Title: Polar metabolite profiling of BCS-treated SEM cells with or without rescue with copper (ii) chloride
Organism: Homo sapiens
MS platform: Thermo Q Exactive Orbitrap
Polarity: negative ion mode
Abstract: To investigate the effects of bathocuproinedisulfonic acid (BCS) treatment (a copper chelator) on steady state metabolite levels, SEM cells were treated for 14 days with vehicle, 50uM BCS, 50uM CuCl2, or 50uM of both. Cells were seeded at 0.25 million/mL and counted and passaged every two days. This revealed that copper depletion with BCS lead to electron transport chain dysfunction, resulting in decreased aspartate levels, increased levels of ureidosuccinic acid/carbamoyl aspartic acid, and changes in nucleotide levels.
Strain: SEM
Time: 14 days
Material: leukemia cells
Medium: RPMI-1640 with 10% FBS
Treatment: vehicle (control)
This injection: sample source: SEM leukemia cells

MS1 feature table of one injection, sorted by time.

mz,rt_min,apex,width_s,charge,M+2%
135.945,0.15,6.3e5,38,-,-
137.941,0.19,2.3e5,39,-,-
81.046,0.31,5.4e5,7,-,-
101.061,0.56,4.8e5,44,-,-
87.045,0.59,5.0e5,28,-,-
89.024,0.68,5.3e5,15,-,-
81.046,0.70,5.3e5,8,-,-
91.022,0.82,1.8e6,15,-,-
87.045,0.89,4.8e5,6,-,-
81.046,0.91,5.7e5,43,-,-
87.045,1.24,5.2e5,29,-,-
394.976,1.47,1.4e5,8,-,-
484.305,1.69,1.3e6,7,1,-
865.510,1.69,6.0e5,8,1,-
819.523,1.69,4.1e5,8,1,-
534.302,1.69,3.7e5,6,1,-
647.250,1.69,2.2e5,6,1,-
126.905,1.69,1.3e5,6,-,-
465.305,1.71,3.1e5,6,-,-
619.220,1.71,1.7e5,6,1,-
747.521,1.72,1.3e6,10,-,-
775.556,1.72,6.4e5,7,-,-
87.045,1.72,4.7e5,9,-,-
773.539,1.72,2.3e5,9,-,-
365.237,1.72,1.2e5,5,-,-
273.127,1.72,1.1e5,6,-,-
861.557,1.74,1.4e6,9,1,-
812.550,1.74,8.7e5,7,1,27
911.571,1.74,8.5e5,6,1,-
909.556,1.74,7.8e5,6,1,-
626.274,1.74,6.5e5,6,-,-
810.535,1.74,5.5e5,6,-,-
98.398,1.74,4.6e5,6,-,-
187.098,1.74,3.7e5,7,-,-
473.283,1.74,3.7e5,6,-,-
857.525,1.74,3.2e5,7,-,-
456.274,1.74,2.6e5,5,-,-
416.762,1.74,2.1e5,4,-,-
915.601,1.74,2.0e5,4,-,-
417.769,1.74,1.9e5,3,-,-
421.227,1.74,1.8e5,4,-,-
367.359,1.74,1.2e5,4,-,-
496.220,1.74,1.0e5,4,-,-
434.309,1.76,3.6e5,7,1,-
328.286,1.76,2.9e5,9,-,-
294.982,1.76,1.6e5,3,-,-
323.169,1.76,1.4e5,3,-,-
863.572,1.77,1.6e6,9,1,-
284.259,1.77,1.5e6,7,-,-
786.535,1.77,1.1e6,9,-,-
748.532,1.77,1.1e6,12,-,-
760.519,1.77,1.0e6,9,1,-
265.148,1.77,1.0e6,7,1,-
313.165,1.77,5.1e5,7,-,-
859.541,1.77,3.0e5,6,-,-
516.288,1.77,2.2e5,3,-,-
270.252,1.77,1.6e5,4,-,-
774.551,1.79,1.0e6,7,-,-
393.769,1.79,9.2e5,6,2,-
750.550,1.79,9.0e5,22,-,-
764.529,1.79,8.6e5,12,-,-
426.997,1.79,8.1e5,4,-,-
735.176,1.79,7.6e5,9,-,-
742.542,1.79,7.3e5,19,-,-
746.516,1.79,7.1e5,6,-,-
751.554,1.79,7.0e5,7,-,-
282.280,1.79,3.5e5,5,-,-
281.249,1.82,1.8e6,9,-,-
455.971,1.82,1.7e6,9,-,-
766.546,1.82,1.6e6,15,1,-
447.135,1.82,1.2e6,9,-,-
168.966,1.82,1.1e6,12,-,-
334.001,1.82,1.1e6,8,-,-
305.019,1.82,9.2e5,9,-,-
289.980,1.82,9.2e5,7,-,-
722.517,1.82,9.1e5,9,-,-
366.982,1.82,8.5e5,9,-,-
383.007,1.82,8.0e5,10,-,-
290.990,1.82,8.0e5,9,-,-
210.041,1.82,7.4e5,15,-,-
309.985,1.82,5.3e5,9,-,-
363.978,1.82,4.8e5,9,-,-
225.010,1.82,3.6e5,9,-,-
288.016,1.82,3.0e5,12,-,-
422.751,1.84,6.2e5,5,-,-
297.243,1.84,5.3e5,12,-,-
427.248,1.84,4.2e5,10,-,-
423.228,1.84,1.4e6,5,-,-
185.969,1.84,1.3e6,12,-,-
105.751,1.84,1.1e6,10,-,-
420.033,1.84,1.1e6,8,-,-
179.017,1.84,1.0e6,10,-,-
123.999,1.84,1.0e6,13,-,-
269.248,1.84,9.7e5,9,-,-
151.981,1.84,8.8e5,10,-,-
94.753,1.84,8.4e5,10,-,-
152.985,1.84,8.4e5,10,-,-
815.032,1.84,6.7e5,7,-,-
868.577,1.84,6.7e5,16,-,-
154.996,1.84,6.2e5,12,-,-
241.217,1.84,5.6e5,9,-,-
892.576,1.84,5.3e5,10,-,-
230.994,1.84,5.0e5,5,-,-
289.024,1.84,4.5e5,7,-,-
698.563,1.84,3.8e5,8,-,-
181.992,1.84,3.5e5,13,-,-
382.999,1.86,9.5e5,10,-,-
318.998,1.86,8.4e5,8,-,-
257.990,1.86,6.6e5,9,-,-
375.450,1.86,4.8e5,7,-,-
506.978,1.86,4.6e5,9,-,-
282.252,1.86,3.5e5,13,-,-
259.985,1.87,1.8e6,16,-,-
227.202,1.87,1.3e6,10,-,-
422.770,1.87,1.1e6,8,-,-
135.986,1.87,8.0e5,9,-,-
336.012,1.87,6.6e5,10,-,-
110.991,1.87,5.6e5,7,-,-
842.562,1.87,4.1e5,10,-,-
271.228,1.87,3.6e5,9,-,-
229.986,1.87,3.1e5,7,-,-
337.012,1.89,7.2e5,10,-,-
336.328,1.89,3.1e5,7,-,-
212.002,1.89,1.4e6,10,-,-
339.254,1.89,1.2e6,8,1,-
870.594,1.89,9.6e5,10,-,-
744.558,1.89,9.1e5,37,-,-
485.992,1.89,7.5e5,10,-,-
458.970,1.89,7.4e5,12,-,-
352.981,1.89,6.8e5,14,-,-
122.991,1.89,6.0e5,15,-,-
227.997,1.89,4.3e5,8,-,-
226.109,1.89,4.0e5,9,-,-
269.212,1.89,3.5e5,4,-,-
321.001,1.89,2.9e5,6,-,-
153.946,1.89,2.8e5,6,-,-
333.172,1.89,2.8e5,9,-,-
235.170,1.89,2.6e5,9,-,-
277.181,1.89,2.6e5,5,-,-
335.223,1.91,6.5e5,4,-,-
395.166,1.91,2.5e5,6,-,-
307.155,1.91,2.4e5,12,-,-
456.973,1.91,1.6e6,9,-,-
393.022,1.91,1.5e6,10,1,-
299.202,1.91,1.3e6,9,-,-
818.561,1.91,1.1e6,16,1,-
251.483,1.91,7.8e5,9,-,-
233.155,1.91,7.0e5,11,-,-
205.160,1.91,6.7e5,13,-,-
894.591,1.91,5.8e5,12,-,-
301.218,1.91,5.8e5,9,-,-
354.102,1.91,5.7e5,8,-,-
239.129,1.91,5.5e5,9,-,-
338.107,1.91,4.8e5,8,-,-
252.481,1.91,4.3e5,4,-,-
264.160,1.91,4.0e5,25,-,-
311.222,1.91,3.9e5,9,-,-
351.218,1.91,3.3e5,16,-,-
195.139,1.91,3.2e5,6,-,-
768.559,1.91,2.8e5,19,-,-
337.238,1.91,2.6e5,5,-,-
239.060,1.93,8.9e5,9,-,-
503.973,1.93,3.9e5,10,-,-
332.974,1.93,3.6e5,11,-,-
376.251,1.93,3.6e5,5,-,-
552.272,1.93,3.1e5,6,-,-
313.181,1.94,1.2e6,10,1,-
349.978,1.94,1.1e6,10,-,-
223.028,1.94,8.2e5,6,-,-
193.008,1.94,5.3e5,10,-,-
745.561,1.94,4.9e5,27,-,-
872.607,1.94,4.3e5,16,1,-
277.145,1.94,3.9e5,15,-,-
309.207,1.94,3.1e5,7,-,-
356.118,1.94,3.0e5,7,-,-
213.186,1.94,3.0e5,13,-,-
307.192,1.94,2.6e5,6,-,-
258.008,1.96,9.2e5,7,-,-
269.139,1.96,6.5e5,8,-,-
528.273,1.96,6.4e5,9,1,-
505.186,1.96,4.3e5,9,-,-
849.613,1.96,8.7e5,31,-,-
185.155,1.96,8.4e5,12,-,-
639.902,1.96,6.1e5,12,-,-
551.958,1.96,5.8e5,11,-,-
273.478,1.96,4.8e5,7,-,-
211.134,1.96,4.0e5,10,-,-
251.165,1.96,3.4e5,13,-,-
499.100,1.96,2.7e5,8,-,-
321.171,1.96,2.5e5,3,-,-
209.155,1.96,2.3e5,7,-,-
367.213,1.96,2.1e5,16,-,-
300.045,1.96,2.1e5,6,-,-
281.139,1.96,1.9e5,13,-,-
323.187,1.96,1.9e5,9,-,-
251.985,1.96,1.6e5,4,-,-
157.051,1.96,1.5e5,21,-,-
294.117,1.96,1.3e5,4,-,-
336.226,1.96,1.3e5,3,-,-
506.287,1.96,1.3e5,6,-,-
553.276,1.96,1.1e5,4,-,-
641.900,1.96,1.1e5,6,-,-
285.207,1.96,1.1e5,6,-,-
267.123,1.96,1.1e5,6,-,-
313.239,1.98,3.7e5,10,-,-
319.228,1.98,2.6e5,7,-,-
319.192,1.98,2.1e5,10,-,-
515.990,1.98,2.0e5,8,-,-
261.995,1.98,1.1e5,3,-,-
332.983,1.99,5.1e5,8,-,-
249.150,1.99,4.5e5,13,-,-
253.144,1.99,3.9e5,8,-,-
722.517,1.99,3.3e5,10,-,-
751.554,1.99,3.1e5,19,-,-
363.182,1.99,2.2e5,24,-,-
227.129,1.99,1.9e5,14,-,-
295.155,1.99,1.8e5,13,-,-
225.150,1.99,1.7e5,10,-,-
169.123,1.99,1.5e5,22,-,-
551.191,1.99,1.5e5,10,-,-
108.996,1.99,1.4e5,21,-,-
795.563,1.99,1.4e5,19,-,-
832.575,1.99,1.3e5,9,-,-
297.171,1.99,1.3e5,6,-,-
301.145,1.99,1.3e5,4,-,-
229.144,1.99,1.1e5,7,-,-
239.140,1.99,1.1e5,3,-,-
302.061,2.01,1.7e6,13,1,-
763.567,2.01,1.5e6,16,1,-
138.002,2.01,6.2e5,10,-,-
860.617,2.01,5.5e5,13,1,-
376.973,2.01,5.2e5,8,1,-
226.181,2.01,5.2e5,11,-,-
347.187,2.01,4.2e5,21,-,-
262.064,2.01,3.9e5,8,-,-
480.309,2.01,3.2e5,11,-,-
335.187,2.01,2.4e5,15,-,-
806.596,2.01,2.4e5,21,-,-
353.233,2.01,2.3e5,12,-,-
240.033,2.01,2.0e5,9,-,-
499.292,2.01,1.7e5,8,-,-
777.569,2.01,1.6e5,12,-,-
270.207,2.01,1.5e5,6,-,-
334.979,2.01,1.5e5,9,-,-
699.501,2.01,1.5e5,9,-,-
477.080,2.01,1.4e5,7,-,-
323.150,2.01,1.4e5,15,-,-
770.059,2.01,1.4e5,6,-,-
303.197,2.01,1.4e5,6,-,-
500.278,2.01,1.3e5,9,-,-
523.197,2.01,1.3e5,9,-,-
257.176,2.01,1.2e5,10,-,-
339.200,2.01,1.1e5,7,-,-
358.138,2.03,1.5e5,15,-,-
464.315,2.03,1.3e5,7,-,-
288.994,2.03,1.2e5,7,-,-
646.617,2.03,1.1e5,10,-,-
155.108,2.04,2.4e5,24,-,-
521.182,2.04,2.4e5,12,-,-
241.145,2.04,2.2e5,20,-,-
199.134,2.04,2.2e5,18,-,-
303.948,2.04,2.2e5,7,-,-
213.150,2.04,2.1e5,15,-,-
123.015,2.04,2.0e5,7,-,-
349.238,2.04,1.8e5,9,-,-
325.202,2.04,1.7e5,14,-,-
485.084,2.04,1.6e5,9,-,-
264.061,2.04,1.5e5,6,-,-
757.101,2.04,1.5e5,6,-,-
386.934,2.04,1.2e5,7,-,-
321.244,2.04,1.1e5,9,-,-
283.155,2.04,1.1e5,16,-,-
339.218,2.04,1.0e5,6,-,-
854.598,2.04,1.0e5,6,-,-
290.024,2.04,9.6e4,6,-,-
478.294,2.04,9.6e4,9,-,-
349.203,2.06,5.6e5,28,-,-
355.119,2.06,5.0e5,11,-,-
313.145,2.06,1.8e5,8,-,-
389.161,2.06,9.8e4,7,-,-
212.012,2.06,1.8e6,9,1,40
354.962,2.06,1.1e6,9,1,38
149.010,2.06,8.6e5,9,-,-
357.135,2.06,7.0e5,16,-,-
498.289,2.06,5.3e5,9,-,-
201.113,2.06,4.9e5,10,-,-
317.213,2.06,4.5e5,15,1,-
371.114,2.06,4.4e5,10,-,-
253.181,2.06,4.2e5,9,1,-
177.092,2.06,3.8e5,10,-,-
299.166,2.06,2.7e5,8,-,-
153.092,2.06,2.5e5,13,-,-
221.082,2.06,2.4e5,12,-,-
355.249,2.06,2.4e5,10,-,-
303.161,2.06,2.1e5,9,-,-
866.561,2.06,1.6e5,9,-,-
220.147,2.06,1.6e5,11,-,-
896.607,2.06,1.5e5,6,-,-
775.553,2.06,1.4e5,10,-,-
583.346,2.06,1.2e5,7,-,-
263.165,2.06,1.1e5,10,-,-
291.045,2.06,1.1e5,4,-,-
437.267,2.06,9.8e4,9,-,-
591.944,2.08,6.6e5,10,1,19
584.358,2.08,5.5e5,9,1,7
555.225,2.08,3.2e5,9,1,-
575.950,2.08,3.0e5,10,1,21
316.040,2.08,1.6e5,9,-,-
332.035,2.08,1.0e5,7,-,-
279.045,2.09,1.2e6,6,1,-
166.040,2.09,7.8e5,7,-,-
323.035,2.09,6.3e5,7,1,-
327.218,2.09,4.1e5,13,-,-
553.207,2.09,3.9e5,9,1,-
173.118,2.09,2.8e5,15,-,-
569.204,2.09,2.8e5,11,1,-
362.958,2.09,2.0e5,9,-,-
249.171,2.09,1.9e5,14,-,-
225.113,2.09,1.7e5,13,-,-
332.195,2.09,1.7e5,18,-,-
301.011,2.09,1.7e5,8,-,-
272.050,2.09,1.6e5,10,-,-
288.045,2.09,1.5e5,13,-,-
293.140,2.09,1.3e5,18,-,-
282.021,2.09,1.2e5,6,-,-
139.076,2.09,1.2e5,15,-,-
247.054,2.09,1.2e5,6,-,-
135.945,2.09,1.1e5,13,-,-
344.027,2.10,1.2e6,7,1,10
333.207,2.10,1.0e6,13,1,-
582.343,2.10,2.4e5,10,-,-
483.261,2.10,1.3e5,21,-,-
263.023,2.10,1.1e5,7,-,-
329.176,2.11,1.4e6,8,1,-
329.234,2.11,9.5e5,8,1,-
329.140,2.11,6.0e5,8,1,-
318.968,2.11,2.8e5,9,-,-
209.046,2.11,2.4e5,9,-,-
471.069,2.11,2.1e5,9,1,-
168.984,2.11,2.1e5,15,-,-
125.097,2.11,1.8e5,12,-,-
557.241,2.11,1.7e5,8,1,-
242.052,2.11,1.7e5,7,-,-
343.119,2.11,1.6e5,17,-,-
315.161,2.11,1.4e5,15,-,-
513.177,2.11,1.4e5,7,1,-
287.129,2.11,1.2e5,9,-,-
309.062,2.11,1.2e5,7,-,-
463.064,2.11,1.2e5,10,-,-
263.129,2.11,1.0e5,9,-,-
544.966,2.11,9.8e4,19,-,-
341.140,2.11,9.8e4,7,-,-
446.898,2.11,9.8e4,9,-,-
252.067,2.11,9.7e4,4,-,-
141.092,2.13,4.2e5,9,-,-
378.023,2.13,4.1e5,8,-,-
482.254,2.13,3.8e5,15,2,-
556.327,2.13,3.3e5,9,1,-
170.986,2.13,2.9e5,9,-,-
214.018,2.13,2.1e5,7,-,-
249.077,2.13,2.0e5,6,-,-
364.991,2.13,1.9e5,9,-,-
127.113,2.13,1.5e5,6,-,-
241.108,2.13,1.5e5,12,-,-
307.112,2.13,1.4e5,6,-,-
221.046,2.13,1.3e5,12,-,-
348.047,2.13,1.3e5,7,-,-
728.564,2.13,1.2e5,15,-,-
318.056,2.13,1.2e5,7,-,-
377.161,2.13,1.1e5,9,-,-
273.150,2.13,1.1e5,18,-,-
92.022,2.13,1.0e5,12,-,-
254.023,2.13,1.0e5,7,-,-
99.045,2.13,9.7e4,9,-,-
465.019,2.15,1.9e5,6,-,-
291.124,2.15,1.4e5,12,-,-
254.052,2.15,1.3e5,6,-,-
362.046,2.15,1.0e5,18,-,-
284.050,2.15,9.8e4,6,-,-
197.996,2.16,1.0e6,10,-,-
224.039,2.16,4.3e5,6,-,-
272.062,2.16,3.7e5,6,-,-
185.118,2.16,3.5e5,22,-,-
199.994,2.16,3.3e5,9,-,-
154.006,2.16,2.3e5,7,-,-
268.028,2.16,2.1e5,7,-,-
497.181,2.16,2.0e5,9,1,-
182.010,2.16,1.6e5,88,-,-
693.260,2.16,1.5e5,12,1,-
527.007,2.16,1.5e5,11,-,-
489.025,2.16,1.3e5,7,-,-
225.077,2.16,1.3e5,8,-,-
856.614,2.16,1.2e5,13,-,-
471.262,2.16,9.9e4,18,-,-
163.062,2.16,9.9e4,7,-,-
572.223,2.18,2.1e5,9,-,-
349.992,2.18,1.3e5,9,-,-
393.981,2.18,1.6e6,9,1,-
195.030,2.18,1.0e6,10,-,-
361.166,2.18,9.8e5,9,1,-
